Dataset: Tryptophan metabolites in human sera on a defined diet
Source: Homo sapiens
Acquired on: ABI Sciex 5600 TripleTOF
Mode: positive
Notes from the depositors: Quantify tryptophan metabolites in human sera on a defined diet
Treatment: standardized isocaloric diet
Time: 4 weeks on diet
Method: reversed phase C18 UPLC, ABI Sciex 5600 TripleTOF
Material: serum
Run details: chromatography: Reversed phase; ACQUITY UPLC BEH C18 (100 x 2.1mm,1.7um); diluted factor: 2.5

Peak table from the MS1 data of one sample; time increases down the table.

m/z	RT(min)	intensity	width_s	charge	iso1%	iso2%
182.003	19.55	1.8e2	28	-	-	-
107.001	19.55	1.7e2	14	-	-	-
121.036	19.55	1.7e2	11	-	-	-
81.943	19.55	1.7e2	32	-	-	-
109.110	19.55	1.4e2	9	-	-	-
108.970	19.55	1.4e2	30	-	-	-
155.016	19.55	1.4e2	18	-	-	-
193.936	19.55	1.2e2	9	-	-	-
84.950	19.55	1.1e2	14	-	-	-
100.084	19.55	1.1e2	12	-	-	-
192.959	19.55	9.3e1	34	-	-	-
122.029	19.55	4.9e1	23	-	-	-
75.049	19.59	3.5e1	18	-	-	-
114.065	19.59	2.3e1	18	-	-	-
262.885	19.63	3.3e2	11	-	-	-
130.020	19.63	2.7e2	14	-	-	-
239.113	19.63	2.1e2	37	-	-	-
139.124	19.63	2.0e2	9	-	-	-
150.944	19.63	2.0e2	14	-	-	-
209.962	19.63	1.7e2	16	-	-	-
137.977	19.63	1.4e2	14	-	-	-
129.080	19.63	9.6e1	14	-	-	-
187.081	19.63	9.4e1	14	-	-	-
91.512	19.63	8.6e1	16	-	-	-
145.968	19.63	7.7e1	16	-	-	-
99.956	19.63	6.9e1	34	-	-	-
235.195	19.63	6.5e1	21	-	-	-
172.149	19.63	5.6e1	23	-	-	-
107.915	19.63	5.5e1	18	-	-	-
158.098	19.67	5.3e1	18	-	-	-
275.919	19.70	2.3e2	11	-	-	-
341.131	19.70	2.0e2	9	-	-	-
129.982	19.70	1.6e2	11	-	-	-
127.467	19.70	1.1e2	16	-	-	-
336.167	19.70	1.1e2	14	-	-	-
95.961	19.70	8.5e1	23	-	-	-
145.061	19.70	8.2e1	18	-	-	-
355.112	19.70	8.1e1	18	-	-	-
175.056	19.70	7.6e1	14	-	-	-
140.974	19.70	6.8e1	9	-	-	-
176.989	19.70	6.7e1	18	-	-	-
221.140	19.70	6.4e1	9	-	-	-
134.084	19.70	5.8e1	18	-	-	-
151.125	19.70	5.3e1	7	-	-	-
158.482	19.70	5.0e1	14	-	-	-
123.092	19.70	3.3e1	18	-	-	-
104.966	19.74	5.9e1	16	-	-	-
165.107	19.74	4.6e1	18	-	-	-
119.096	19.74	3.5e1	32	-	-	-
253.208	19.74	3.4e1	14	-	-	-
131.129	19.74	2.8e1	28	-	-	-
84.086	19.74	2.7e1	18	-	-	-
88.958	19.74	2.4e1	25	-	-	-
237.965	19.78	1.3e2	14	-	-	-
